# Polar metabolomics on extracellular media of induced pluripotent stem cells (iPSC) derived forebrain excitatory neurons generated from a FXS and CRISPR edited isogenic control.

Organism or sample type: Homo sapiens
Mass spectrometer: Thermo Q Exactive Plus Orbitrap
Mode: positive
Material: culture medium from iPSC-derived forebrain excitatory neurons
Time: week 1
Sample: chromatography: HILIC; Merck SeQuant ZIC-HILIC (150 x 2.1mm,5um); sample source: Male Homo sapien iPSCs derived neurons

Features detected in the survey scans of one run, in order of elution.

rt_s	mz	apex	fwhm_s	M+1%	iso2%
626	167.090	2.6e4	10	-	-
626	476.200	2.5e4	13	-	-
626	118.073	2.1e4	16	-	-
627	81.045	2.9e5	23	-	-
627	266.109	1.2e5	32	-	-
627	267.118	8.0e4	32	-	-
627	146.044	7.7e4	31	-	-
627	265.124	6.0e4	29	-	-
627	120.091	5.2e4	23	-	-
627	220.925	3.7e4	49	-	-
627	268.893	3.4e4	54	-	-
627	274.910	3.0e4	32	-	-
627	175.144	3.0e4	74	-	-
627	132.056	2.5e4	9	-	-
627	105.074	2.1e4	13	-	-
629	224.114	2.8e4	25	-	-
629	174.076	2.8e4	31	-	-
629	265.130	2.5e4	13	-	-
629	257.930	2.2e4	10	-	-
630	202.108	2.8e4	9	-	-
630	198.007	2.7e4	10	-	-
630	167.093	2.5e4	39	-	-
631	442.147	2.4e5	12	18	-
631	295.093	1.1e5	12	-	-
631	464.129	7.6e4	10	-	-
631	140.071	3.4e4	86	-	-
631	290.034	2.7e4	28	-	-
631	104.037	2.5e4	15	-	-
633	142.948	1.0e5	52	-	-
633	197.008	9.5e4	60	-	-
633	164.930	9.0e4	48	-	-
633	239.932	3.6e4	23	-	-
633	170.118	3.5e4	166	-	-
633	336.092	3.2e4	12	-	-
633	143.154	2.8e4	44	-	-
633	130.162	1.9e4	12	-	-
634	203.184	2.5e4	10	-	-
634	163.033	2.3e4	13	-	-
634	124.004	2.2e4	34	-	-
636	136.950	9.3e4	52	-	-
636	118.082	7.0e4	22	-	-
636	236.897	4.8e4	45	-	-
636	156.070	3.6e4	38	-	-
637	120.972	9.3e4	57	-	-
637	226.936	5.8e4	52	-	-
637	233.124	5.4e4	31	-	-
637	345.127	2.7e4	7	-	-
637	213.123	2.3e4	17	-	-
639	75.100	3.2e5	12	-	-
639	170.093	3.5e4	57	-	-
639	159.076	2.2e4	15	-	-
639	168.113	2.0e4	9	-	-
640	323.145	7.9e4	19	-	-
640	217.950	6.3e4	48	-	-
640	166.098	3.1e4	157	-	-
640	124.112	3.0e4	22	-	-
640	175.119	2.6e4	6	-	-
640	316.188	2.5e4	12	-	-
640	170.925	2.5e4	13	-	-
640	118.123	2.3e4	57	-	-
640	132.056	2.3e4	23	-	-
640	107.049	2.2e4	34	-	-
640	242.914	1.9e4	10	-	-
642	168.946	3.6e4	38	-	-
642	232.040	3.0e4	25	-	-
642	154.948	2.8e4	20	-	-
642	185.128	2.5e4	19	-	-
642	84.064	2.2e4	12	-	-
642	186.149	2.0e4	12	-	-
642	190.097	1.8e4	18	-	-
643	203.007	8.4e4	48	-	-
643	134.118	7.9e4	26	-	-
643	278.202	2.6e4	10	-	-
643	150.128	2.4e4	9	-	-
645	203.150	2.9e5	18	-	-
645	194.137	3.8e4	93	-	-
645	341.983	3.3e4	10	-	-
645	322.951	3.3e4	12	-	-
645	135.077	2.6e4	48	-	-
645	311.269	2.4e4	12	-	-
645	82.053	2.4e4	28	-	-
645	234.149	2.3e4	19	-	-
645	200.201	2.3e4	37	-	-
645	232.169	2.3e4	18	-	-
645	179.093	2.2e4	7	-	-
645	113.091	1.9e4	22	-	-
646	118.082	7.7e4	23	-	-
646	218.984	6.7e4	49	-	-
646	222.920	4.3e4	47	-	-
646	153.066	2.1e4	18	-	-
648	300.969	9.1e4	15	-	-
648	186.912	3.3e4	16	-	-
648	263.096	2.6e4	23	-	-
648	112.040	2.2e4	19	-	-
649	95.061	4.2e5	6	-	-
649	81.045	1.9e5	70	-	-
649	173.129	3.3e4	19	-	-
649	164.107	3.0e4	19	-	-
649	164.082	2.5e4	35	-	-
649	357.961	2.1e4	12	-	-
649	335.979	1.7e4	9	-	-
650	320.001	3.1e4	6	-	-
650	204.066	3.0e4	26	-	-
652	257.006	8.3e4	28	-	-
652	104.037	2.1e4	9	-	-
653	216.066	3.0e4	44	-	-
653	134.081	2.6e4	54	-	-
653	145.170	2.4e4	16	-	-
655	223.945	7.8e4	9	-	-
655	239.923	4.0e4	10	-	-
655	353.207	4.0e4	79	-	-
655	204.913	3.7e4	9	-	-
655	222.911	3.6e4	7	-	-
655	154.053	3.1e4	25	-	-
655	146.060	3.1e4	66	-	-
655	156.084	3.1e4	9	-	-
655	131.082	3.0e4	121	-	-
655	118.073	2.7e4	23	-	-
655	209.165	2.5e4	13	-	-
655	170.129	2.2e4	19	-	-
656	240.956	1.0e5	9	-	-
656	284.870	5.5e4	23	-	-
656	105.074	2.7e4	29	-	-
656	172.146	2.6e4	26	-	-
658	278.987	7.2e4	25	-	-
658	319.879	4.0e4	7	-	-
658	354.026	3.9e4	23	-	-
658	264.884	2.7e4	16	-	-
658	88.079	2.4e4	19	-	-
658	429.278	2.2e4	15	-	-
658	182.118	2.1e4	22	-	-
658	174.055	2.1e4	10	-	-
658	283.165	2.1e4	31	-	-
658	252.159	1.9e4	9	-	-
659	262.888	2.4e5	19	-	-
659	202.997	1.6e5	25	-	-
659	382.837	5.8e4	20	-	-
659	379.897	2.3e4	20	-	-
659	156.149	2.2e4	9	-	-
659	277.974	1.9e4	15	-	-
659	168.065	1.8e4	29	-	-
661	244.024	9.9e4	22	-	-
661	297.897	9.8e4	19	-	-
661	174.076	7.8e4	16	-	-
661	338.924	5.0e4	18	-	-
661	322.946	4.3e4	19	-	-
661	371.864	3.5e4	15	-	-
661	95.086	2.5e4	41	-	-
661	238.144	2.4e4	10	-	-
661	85.051	2.4e4	53	-	-
661	187.108	2.3e4	26	-	-
661	412.891	2.3e4	10	-	-
661	137.046	2.2e4	15	-	-
661	187.144	2.2e4	16	-	-
662	260.001	1.0e5	25	-	-
662	285.964	4.6e4	18	-	-
662	281.920	4.4e4	19	-	-
662	376.820	2.9e4	13	-	-
662	208.170	2.9e4	114	-	-
662	169.072	2.6e4	35	-	-
662	167.081	2.2e4	48	-	-
664	401.869	6.0e4	18	-	-
664	212.106	6.0e4	19	-	-
664	120.091	5.1e4	111	-	-
664	465.926	4.5e4	10	-	-
664	118.099	3.2e4	35	-	-
664	280.162	3.0e4	115	-	-
664	118.074	2.9e4	42	-	-
664	190.071	2.6e4	9	-	-
664	224.114	2.6e4	19	-	-
664	113.035	2.3e4	73	-	-
665	142.939	3.6e5	22	-	-
665	396.914	6.3e4	15	-	-
665	276.964	6.1e4	18	-	-
665	470.881	5.3e4	12	-	-
665	212.105	4.7e4	54	-	-
665	366.909	4.6e4	12	-	-
665	417.846	4.2e4	16	-	-
665	166.014	3.9e4	16	-	-
665	116.062	3.9e4	41	-	-
665	220.916	3.4e4	16	-	-
665	486.858	3.2e4	12	-	-
665	252.144	2.9e4	20	-	-
665	278.862	2.9e4	13	-	-
665	391.958	2.8e4	7	-	-
665	71.069	2.8e4	105	-	-
665	192.102	2.7e4	54	-	-
665	128.144	2.5e4	41	-	-
665	181.097	2.4e4	18	-	-
665	197.129	2.4e4	25	-	-
665	227.102	2.4e4	28	-	-
665	123.081	2.2e4	32	-	-
665	162.076	2.2e4	29	-	-
665	220.170	2.2e4	39	-	-
665	108.081	2.1e4	10	-	-
665	167.107	2.1e4	23	-	-
665	333.969	2.0e4	9	-	-
665	373.897	1.7e4	9	-	-
667	292.942	1.2e5	16	-	-
667	118.082	8.2e4	47	-	-
